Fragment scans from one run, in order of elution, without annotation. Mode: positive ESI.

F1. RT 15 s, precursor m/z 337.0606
132.0002 4
146.0182 2
148.9564 1
158.9576 2
160.0331 3
162.0479 2
178.0058 4
189.0593 1
203.0483 2
203.0779 7
204.0220 14
207.0145 1
218.9153 2
219.0281 3
222.0379 1
233.0476 10
247.0602 1
261.0417 2
279.0537 10
280.0558 3
293.0586 2
337.0600 100

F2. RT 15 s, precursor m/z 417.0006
199.9882 7
255.0311 3
269.0454 7
323.0162 4
337.0344 7
359.0424 13
381.0232 100
382.0295 10

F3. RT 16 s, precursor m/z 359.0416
96.9216 1
160.0278 1
178.0074 2
180.9029 2
199.9860 5
204.0215 3
224.8728 1
226.0044 1
230.0863 1
241.0162 1
243.0318 1
255.0300 3
257.0464 5
259.0022 1
269.0470 18
270.0482 2
271.0656 1
283.0286 1
297.0557 1
301.0362 6
315.0529 3
359.0426 100

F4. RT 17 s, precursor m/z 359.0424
132.0005 2
199.9879 4
204.0218 4
222.0374 3
226.0036 2
241.0084 1
242.9475 1
255.0270 4
256.0351 2
269.0471 25
270.0467 1
270.0624 1
271.0636 2
287.0565 3
296.9976 1
301.0381 4
302.0276 1
315.0544 2
323.0238 1
341.0305 1
342.0261 2
359.0421 100

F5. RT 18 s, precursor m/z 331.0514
80.9476 3
82.9446 3
98.9209 3
130.9894 4
146.0135 3
156.9953 3
170.0103 4
183.0418 3
203.0493 7
207.0398 3
215.0674 7
215.8464 4
218.0803 3
225.0529 21
243.0669 4
251.0284 6
269.0443 5
287.0540 19
289.0342 5
305.0050 3
305.0631 13
331.0536 100

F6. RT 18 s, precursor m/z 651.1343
269.0472 4
315.0790 100
316.0857 10
317.0848 3
359.0428 66
360.0408 8
403.0078 5
651.1359 25

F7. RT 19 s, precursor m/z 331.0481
85.0256 5
96.9216 4
126.0229 4
143.1904 6
162.0460 5
175.0711 4
198.0047 4
214.0563 4
225.0642 4
226.0598 6
238.8418 4
243.0647 18
256.8599 7
263.0741 5
270.0383 4
287.0511 19
288.0695 5
290.1485 4
305.0638 25
306.0644 4
310.8293 4
331.0506 100

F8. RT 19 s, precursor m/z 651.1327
269.0456 4
315.0789 100
316.0821 12
359.0417 57
360.0471 6
403.0107 4
651.1330 32

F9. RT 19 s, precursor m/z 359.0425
120.0014 2
160.0367 3
179.0294 2
182.0010 2
182.0753 2
199.9853 5
204.0202 3
214.0071 2
217.9832 3
228.0380 3
255.0311 5
256.0273 2
269.0470 22
270.0438 3
271.0299 2
272.0672 2
287.0517 3
297.0477 4
301.0437 2
315.0439 2
357.2567 2
359.0419 100

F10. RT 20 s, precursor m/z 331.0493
80.9299 3
82.0647 4
98.9693 4
139.0126 3
145.0348 5
152.9962 4
165.0383 4
170.0901 3
201.0553 6
207.0393 6
217.0767 3
225.0512 4
241.0483 4
243.0384 5
243.0672 10
250.8006 4
269.0459 6
269.1076 3
287.0539 10
296.9350 3
305.0610 10
331.0510 100

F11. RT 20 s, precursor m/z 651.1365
203.0495 4
269.0458 8
301.0421 3
315.0776 100
316.0783 9
359.0420 70
361.0429 4
403.0105 10
651.1320 23

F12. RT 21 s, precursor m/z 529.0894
146.0137 6
191.0411 6
204.0242 8
220.0805 6
220.9303 6
235.0861 6
269.0457 8
292.0299 7
301.0433 5
315.0187 6
315.0850 6
331.0530 7
337.0588 100
338.0648 21
359.0428 72
359.1323 7
360.0399 14
368.9360 7
381.0254 23
401.6951 8
403.0063 8
412.9724 6

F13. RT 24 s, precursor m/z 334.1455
160.0288 24
175.0461 20
176.0649 19
182.0423 28
187.0410 15
203.0491 100
204.0218 54
204.0620 71
205.0610 57
233.0500 33
247.0614 19
258.9819 17
263.0658 16
270.0550 39
275.0627 20
275.0926 35
275.9605 17
278.0950 31
279.1236 27
293.0672 25
317.0536 24

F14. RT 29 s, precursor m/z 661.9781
315.0785 25
316.0766 8
331.9520 7
335.0045 10
337.0669 9
362.9340 6
368.9983 11
375.0117 8
400.6577 10
405.0192 7
442.9164 9
463.0002 10
469.9440 7
486.8663 8
528.0837 8
539.9971 9
621.5410 6
622.0253 19
622.0795 9
624.8142 7
647.9643 10
659.9805 100

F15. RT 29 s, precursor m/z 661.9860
257.0740 11
306.7745 11
315.0819 23
328.7709 15
353.0451 8
369.0085 8
374.9997 10
381.0184 9
477.9806 10
509.8548 8
528.0444 10
551.8958 10
567.8491 8
584.9826 12
585.1910 8
613.6660 9
622.0358 33
622.9590 11
625.9490 10
633.0446 7
646.6757 8
659.9785 100

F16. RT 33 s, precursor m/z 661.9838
203.0458 15
256.9755 8
315.0766 25
318.9073 9
388.0787 8
396.9856 8
398.8971 9
410.9366 11
478.9992 5
498.9143 5
505.1256 10
539.9978 7
552.1723 8
554.3764 8
598.9626 10
621.9913 6
622.0323 7
659.9806 100
661.9752 8

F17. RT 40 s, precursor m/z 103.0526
84.9572 10
97.0279 16
103.0534 100

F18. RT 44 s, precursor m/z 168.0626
84.9594 48
103.0556 12
120.0813 30
121.0825 100
122.0850 7
125.9587 10
125.9862 28
132.0514 7
144.9936 7
150.0594 11
151.1105 5
166.0805 8

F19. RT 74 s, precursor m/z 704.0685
226.9477 4
356.9128 3
430.0288 5
472.1514 4
597.2209 4
609.3101 3
641.0037 5
644.0115 100
645.0172 23

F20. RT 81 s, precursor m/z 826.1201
143.9601 8
172.1871 9
188.0704 14
205.0562 8
205.0956 39
206.0973 9
225.9670 5
249.0596 9
455.9902 5
513.0201 6
621.0670 5
621.1606 5
622.0286 100
623.0309 23
645.9921 5
670.8466 6
671.7737 6
673.6886 5
678.0612 6
732.6779 6
760.8663 5
763.0222 6

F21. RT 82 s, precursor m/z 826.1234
188.0665 27
205.0877 22
206.0767 5
206.1022 6
208.0617 5
249.0537 6
269.9333 5
311.9537 6
333.9368 6
393.9713 5
438.9820 5
461.5339 7
476.0220 5
503.1023 4
509.0968 4
540.0151 5
590.9404 5
610.3509 5
622.0244 100
623.0410 11
644.9827 4
672.6255 6

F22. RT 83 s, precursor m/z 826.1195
188.0658 28
189.0710 4
205.0962 47
249.0621 8
287.9526 4
415.9819 4
417.0748 3
528.9623 4
558.7549 4
621.6424 4
622.0290 100
622.1365 4
623.0334 10
624.0233 5
624.1057 3
626.7057 4
731.8370 4
743.4183 4
746.9939 5
757.9056 6
766.0815 4
780.9126 4

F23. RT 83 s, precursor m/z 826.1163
188.0718 10
189.0724 5
205.1016 16
206.1019 10
207.1073 6
209.1258 6
247.9276 6
249.0630 5
435.0509 3
475.9925 5
477.1005 4
541.9706 4
572.6729 4
613.8240 3
622.0264 100
623.0391 11
624.0322 5
644.0053 4
670.8755 3
690.9482 5

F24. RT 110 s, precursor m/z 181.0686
97.9662 10
124.0467 22
141.9555 29
149.9822 10
158.0182 12
181.0707 100

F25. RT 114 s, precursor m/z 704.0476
375.4348 3
578.1714 3
602.0070 4
643.7564 3
644.0114 100
645.0131 13
646.0382 3

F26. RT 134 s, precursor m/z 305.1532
179.3338 5
300.9952 12
305.1557 100

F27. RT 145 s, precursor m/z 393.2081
83.0206 5
167.0397 9
201.0245 5
229.9163 2
232.9877 5
241.2560 6
274.1069 4
295.0459 4
336.7108 6
342.8996 3
348.0063 5
351.9645 5
368.9333 8
393.2099 100

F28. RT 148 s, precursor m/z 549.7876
110.0701 12
119.0605 8
169.0729 5
175.1139 14
185.1115 7
216.0941 6
247.1058 6
261.1180 7
271.1760 6
296.1453 9
297.1547 14
324.1427 9
325.1671 5
337.0940 6
350.8854 6
355.0399 6
382.8898 5
488.9774 6
507.0396 9
511.1111 6
518.8018 7
549.7902 100

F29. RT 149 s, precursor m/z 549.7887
110.0693 7
130.0608 7
159.0872 7
185.1366 6
273.1573 6
288.1312 9
296.1578 7
297.1631 8
368.1277 6
375.1554 8
376.1617 6
401.0126 8
448.8833 6
464.7569 9
464.9279 6
468.8016 7
472.7546 8
479.3885 8
490.2600 6
540.9647 7
548.0349 6
549.7896 100

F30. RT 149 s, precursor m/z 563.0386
96.0439 7
215.0208 7
258.8997 9
271.0282 7
292.9659 12
293.0110 100
294.0134 26
294.9333 12
295.0047 28
380.8147 5
443.0114 5
455.2216 8
463.8260 11
472.8730 7
477.2532 12
489.0236 6
504.0702 8
518.9331 6
525.2207 5
538.1235 6
542.8737 7
561.2512 10

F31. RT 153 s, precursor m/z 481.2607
86.0982 14
155.0811 9
235.9241 9
252.9688 7
286.0060 7
335.1348 10
354.8816 11
412.8781 10
422.2293 10
472.2530 15
479.6598 7
481.2611 100

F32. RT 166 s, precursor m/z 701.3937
295.1497 4
302.9884 7
470.8308 6
474.4244 6
478.8202 8
526.8824 7
536.8774 7
551.2792 7
565.1362 5
576.7812 8
600.8599 7
606.7896 5
612.3383 3
636.4813 6
643.9109 3
644.0124 100
645.0148 12
670.7264 6
694.4268 5
699.7173 3

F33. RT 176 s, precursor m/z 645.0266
193.2115 56
226.9535 65
295.9143 77
299.0955 44
320.1621 100
332.7727 56
353.0281 65
441.9146 38
474.8615 60
499.3528 42
502.8313 65
521.8065 44
522.8467 38
545.8318 46
570.9017 42
572.8862 44
581.0249 63
588.0801 37
602.9274 40
619.1697 54
639.8317 31

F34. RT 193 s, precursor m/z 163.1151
80.0033 17
98.0103 50
100.0150 39
110.0454 18
111.0234 15
116.9683 16
126.9890 15
128.0476 15
131.0549 34
132.9611 16
134.9742 16
137.0546 55
139.8617 10
139.9684 16
140.0295 11
140.0593 55
143.8305 21
149.0644 100
151.0656 76
152.0641 13
159.0161 14
160.0696 18

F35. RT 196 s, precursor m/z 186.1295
75.0256 8
97.9881 4
99.0606 5
121.0649 5
125.0608 9
127.0937 15
144.9581 7
144.9912 7
145.0998 34
146.1047 8
163.0050 6
163.1139 100
163.9587 5
164.1127 22
181.1253 17
182.1197 13

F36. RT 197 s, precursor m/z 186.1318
83.0835 4
95.0078 4
101.0415 3
107.0510 7
127.0908 21
134.9772 5
144.9928 6
145.1051 24
146.9589 6
162.0073 5
163.1131 100
164.1179 25
165.1143 8
175.0284 6
181.1209 28
182.1195 7
186.1309 19

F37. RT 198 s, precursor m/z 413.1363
142.9370 100
160.9474 11
240.1480 3
248.8000 3
262.9332 4
310.0717 3
367.8875 3
370.1812 3
413.1309 15

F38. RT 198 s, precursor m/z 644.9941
142.9349 60
161.1308 100
190.0476 60
207.1051 44
222.8765 40
224.8717 47
253.1952 51
254.9099 42
329.1741 51
333.2436 51
341.1036 44
354.9340 42
367.0229 37
453.3434 56
494.2325 65
498.8473 40
522.1960 54
543.1437 49
584.9414 49
587.1403 49
593.1312 44
603.0681 72

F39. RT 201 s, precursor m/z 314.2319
85.0278 20
131.0832 8
135.1118 7
144.0987 9
148.0253 7
151.0770 13
152.0758 19
153.1249 6
169.0833 8
205.8971 8
212.9782 7
224.2033 8
249.1892 7
253.1303 5
255.1005 10
255.1560 6
269.1277 17
273.0885 8
287.1381 17
288.9342 9
312.2470 5
314.2279 100

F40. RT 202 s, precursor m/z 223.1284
145.0171 11
164.0807 7
198.9554 10
200.0965 9
223.1273 100

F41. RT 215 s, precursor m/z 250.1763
190.8441 5
203.1042 4
204.9264 4
205.0564 3
205.1143 7
247.8272 8
250.1748 100

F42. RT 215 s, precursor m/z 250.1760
132.9725 5
158.9650 4
182.9866 8
192.9182 4
208.8479 6
233.1073 7
235.1004 7
250.1788 100

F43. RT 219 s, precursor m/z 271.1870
167.8060 3
199.0917 8
199.1440 4
205.9874 5
206.9108 11
212.9674 4
213.1919 3
219.0110 6
252.9617 7
255.1637 9
257.0400 5
271.1862 100

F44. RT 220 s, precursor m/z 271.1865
86.0618 5
90.9747 6
124.0052 5
156.0098 3
189.1639 5
195.1413 9
220.8779 4
241.0001 6
251.1227 4
253.1751 6
271.1879 100

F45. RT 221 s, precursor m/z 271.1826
134.9566 16
225.1802 31
227.9787 29
253.1859 23
256.2599 47
271.1852 100

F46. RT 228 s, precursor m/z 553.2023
278.1439 5
293.0005 4
315.1799 6
322.9197 5
329.1749 4
331.1367 4
331.1628 12
332.1644 7
342.9403 4
349.1776 5
377.1674 63
378.1738 11
417.1702 5
427.1478 7
434.9059 5
441.1586 5
453.1789 4
489.0201 4
489.1861 5
499.1677 5
507.2077 4
553.2022 100

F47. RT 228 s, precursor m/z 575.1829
162.9934 12
220.9985 19
288.9260 8
304.8769 9
318.9006 9
346.9875 10
356.0344 8
377.1614 23
389.7868 8
398.1758 8
416.1867 10
417.1611 10
443.1836 8
457.2198 13
468.8367 7
469.2271 9
485.2103 8
486.2155 7
503.2368 9
520.2443 8
523.0216 11
575.1875 100

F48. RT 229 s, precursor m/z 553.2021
150.0183 4
162.9941 4
221.0083 10
230.0053 4
288.2038 4
304.1531 4
321.1129 5
359.9516 5
371.1813 8
373.0197 6
377.1725 60
378.1384 6
378.1761 17
379.1863 5
394.9127 4
413.1885 5
429.1760 9
447.1614 4
447.8721 4
469.1856 4
470.1982 6
553.2036 100

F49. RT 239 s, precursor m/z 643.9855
133.9767 88
176.9528 88
274.7337 51
300.9384 51
315.1331 65
335.7839 58
337.0767 51
356.9455 65
412.9100 95
419.2716 98
449.9846 65
488.2861 53
499.1461 65
522.9758 63
524.9005 67
529.3434 100
558.6691 58
600.9256 53
603.0121 77
607.1509 70
607.2253 65
609.2154 58

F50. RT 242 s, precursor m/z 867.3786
135.0040 7
162.9198 7
248.7998 5
284.8175 5
310.0289 5
412.8577 11
453.1651 100
454.1668 22
455.1643 8
456.1038 5
515.3496 5
521.1422 4
547.7870 5
550.6310 5
582.8095 4
644.0327 9
657.1395 7
670.9625 5
748.7186 5
838.0847 7
838.9395 5
863.9738 7

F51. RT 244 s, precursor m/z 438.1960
201.1627 34
283.1009 53
339.8009 70
395.9523 43
414.9272 81
419.1396 34
438.2018 100

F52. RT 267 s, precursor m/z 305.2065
185.0251 6
206.8869 7
206.9413 4
241.1290 8
244.9483 12
259.1322 5
305.2079 100

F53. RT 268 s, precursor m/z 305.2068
204.8976 7
212.2410 9
223.0988 9
231.1134 7
244.9300 9
247.1247 7
263.0010 6
302.9544 5
303.1526 6
305.2054 100

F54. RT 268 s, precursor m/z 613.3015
194.0819 9
213.0613 9
301.1273 8
301.1772 9
311.1387 13
313.1537 100
314.1591 9
318.1922 8
398.9088 10
411.2443 8
417.6532 11
451.1983 8
476.2184 8
485.3338 10
523.2553 14
541.1337 7
554.0591 8
564.2439 11
579.2446 8
594.0513 11
611.2996 21
613.3008 51

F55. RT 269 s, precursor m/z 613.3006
126.0515 11
148.0967 16
225.1051 13
313.1534 100
314.1589 16
316.1671 21
338.2376 9
354.9188 11
399.1252 9
444.0427 11
446.8517 11
499.2411 9
513.7761 11
521.2847 10
530.2283 12
543.1638 10
573.0154 11
579.2470 13
596.2907 19
609.9233 12
611.2889 31
613.3033 59

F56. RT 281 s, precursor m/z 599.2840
209.0758 5
239.8424 5
266.2108 6
267.2291 5
281.1417 6
313.1516 100
314.1577 16
320.2502 5
398.1776 6
422.3013 6
483.1132 8
494.1766 7
498.0314 9
499.0757 6
511.8437 4
516.3292 10
534.1335 5
557.2474 5
561.2088 9
581.8112 9
596.3760 8
597.5115 8

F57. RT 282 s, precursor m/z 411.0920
119.0858 6
165.1316 6
202.0533 5
210.8768 11
223.0966 11
227.1356 11
235.0961 7
293.9788 10
295.1368 7
301.1523 9
315.0692 7
325.2056 6
340.8600 6
346.9722 9
354.3369 6
361.8567 6
363.2476 6
377.3055 10
409.2193 10
411.0946 100

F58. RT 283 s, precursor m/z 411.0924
82.9502 10
83.0222 9
117.8425 10
206.9278 7
213.9417 12
214.9144 9
262.8871 8
267.1700 9
304.2029 12
312.1424 13
338.2249 9
355.0170 11
361.3093 7
371.0961 7
371.1779 10
373.3020 5
403.8134 9
409.2301 7
411.0927 100

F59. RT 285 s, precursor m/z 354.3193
75.0245 10
77.0064 12
95.0849 11
101.0412 11
118.0745 9
131.0844 20
135.0879 16
145.1055 22
147.0700 12
149.0903 14
186.9834 9
202.8764 9
290.2552 15
295.2211 11
313.2986 21
314.3004 24
331.3004 100
331.8909 16
332.3066 15
343.1152 8
349.3121 18
354.3180 36

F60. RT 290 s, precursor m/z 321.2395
319.2246 6
321.2379 100

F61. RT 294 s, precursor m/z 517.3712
93.0687 8
107.9662 8
158.9600 10
185.9253 12
216.9195 8
313.7828 8
337.2670 7
352.6887 11
362.2358 14
367.1394 11
367.3064 14
374.1229 6
431.9611 6
435.2648 8
457.2318 15
461.1356 6
475.3910 6
481.2952 7
485.3625 9
503.3729 12
515.2540 8
517.3732 100

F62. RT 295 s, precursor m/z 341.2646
189.1200 8
240.1734 8
252.0688 6
299.2661 7
321.2196 7
331.2115 5
339.3104 7
341.2641 100

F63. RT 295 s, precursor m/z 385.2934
96.9197 12
105.0652 13
299.0553 9
326.2068 8
337.1973 10
340.8630 6
365.2721 10
385.2897 100

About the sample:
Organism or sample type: Homo sapiens
Mass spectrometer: maXis
Preparation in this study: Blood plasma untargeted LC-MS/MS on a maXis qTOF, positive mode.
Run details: treatment: probe drugs (omeprazole, dextromethorphan, caffeine, midazolam); clinical group: before antibiotics; method: LC-MS/MS positive mode maXis; material: blood plasma; time: 480 min after dosing
Data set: INN - Drug Metabolism Blood
